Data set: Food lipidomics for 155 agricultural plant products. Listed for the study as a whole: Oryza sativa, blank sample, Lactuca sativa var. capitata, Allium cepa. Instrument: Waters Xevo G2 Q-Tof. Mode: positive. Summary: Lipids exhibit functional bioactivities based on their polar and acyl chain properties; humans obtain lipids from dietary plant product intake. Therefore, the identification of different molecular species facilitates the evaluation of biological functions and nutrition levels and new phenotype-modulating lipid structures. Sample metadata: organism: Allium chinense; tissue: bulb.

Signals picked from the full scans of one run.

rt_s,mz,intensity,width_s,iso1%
104,301.220,5.1e2,1,-
104,207.158,4.5e2,2,-
104,149.935,4.9e2,2,-
105,196.997,3.1e2,2,-
105,144.983,3.6e2,5,-
105,538.346,5.6e2,1,-
106,111.116,4.8e2,1,-
106,197.002,3.1e2,3,-
106,318.296,4.7e2,2,-
107,512.419,3.5e2,3,-
107,391.274,4.0e2,1,-
107,532.329,3.1e2,4,-
108,547.358,8.3e2,4,-
108,149.024,7.2e2,4,-
108,274.159,3.4e2,2,-
108,519.332,2.9e2,3,-
108,170.130,8.2e2,13,-
109,468.389,4.1e2,3,-
109,519.345,3.6e2,4,-
109,547.384,3.1e2,4,-
109,188.962,5.9e2,4,-
109,519.355,3.5e2,4,-
109,603.408,2.9e2,4,-
110,118.085,4.3e2,2,-
110,169.128,3.7e2,4,-
110,147.930,8.3e2,4,-
110,129.101,4.3e2,4,-
110,118.089,3.4e2,3,-
111,171.129,4.4e2,1,-
111,158.156,3.0e2,2,-
111,188.959,7.3e2,2,-
111,213.186,3.0e2,2,-
111,520.344,3.7e2,3,-
111,144.985,3.1e2,4,-
112,318.300,4.9e2,2,-
112,301.220,3.5e2,3,-
112,487.304,3.9e2,2,-
112,424.367,3.3e2,2,-
112,111.116,3.1e2,2,-
113,199.173,5.5e2,2,-
113,285.224,3.4e2,3,-
113,111.091,4.0e2,6,-
113,188.963,6.7e2,2,-
113,219.177,3.1e2,2,-
114,199.168,9.4e2,2,-
114,111.094,3.9e2,2,-
114,169.134,3.4e2,2,-
114,301.212,5.4e2,2,-
114,207.158,3.3e2,1,-
114,300.288,3.0e2,2,-
115,195.124,4.1e2,2,-
115,177.051,3.5e2,2,-
115,522.354,3.0e2,5,-
116,391.292,3.0e2,2,-
116,287.231,3.4e2,1,-
116,171.148,8.3e2,4,-
116,147.936,6.5e2,3,-
116,564.362,4.0e2,2,-
117,169.132,5.8e2,2,-
117,122.070,3.4e2,2,-
117,319.287,5.7e2,3,-
117,129.105,3.7e2,1,-
118,274.165,3.5e2,3,-
118,149.933,9.9e2,6,-
118,267.001,3.4e2,2,-
119,170.127,6.4e2,3,-
119,149.025,4.8e2,2,-
119,190.956,6.4e2,1,-
119,139.046,4.0e2,3,-
120,274.158,3.4e2,2,-
120,315.249,3.2e2,1,-
120,169.125,2.9e2,2,-
120,275.258,6.8e2,4,-
120,496.337,3.7e2,1,-
120,171.150,9.3e2,8,-
121,111.094,3.6e2,4,-
121,199.170,5.2e2,3,-
122,128.110,3.2e2,4,-
122,149.023,4.9e2,4,-
122,190.960,8.8e2,4,-
122,129.102,4.4e2,2,-
122,289.276,2.9e2,1,-
123,144.984,4.6e2,2,-
124,188.955,7.5e2,2,-
124,315.252,3.2e2,2,-
125,255.230,2.9e2,2,-
125,336.327,4.3e2,4,-
126,167.108,2.8e2,2,-
127,300.292,4.7e2,3,-
127,199.174,3.8e2,2,-
127,285.213,5.0e2,4,-
128,171.147,9.5e2,6,-
128,190.954,6.9e2,4,-
128,301.211,4.4e2,3,-
128,188.961,7.0e2,4,-
128,213.182,5.3e2,4,-
129,312.359,9.9e2,4,17
129,589.367,4.7e2,5,-
130,155.117,5.3e2,3,-
131,383.313,7.3e2,5,-
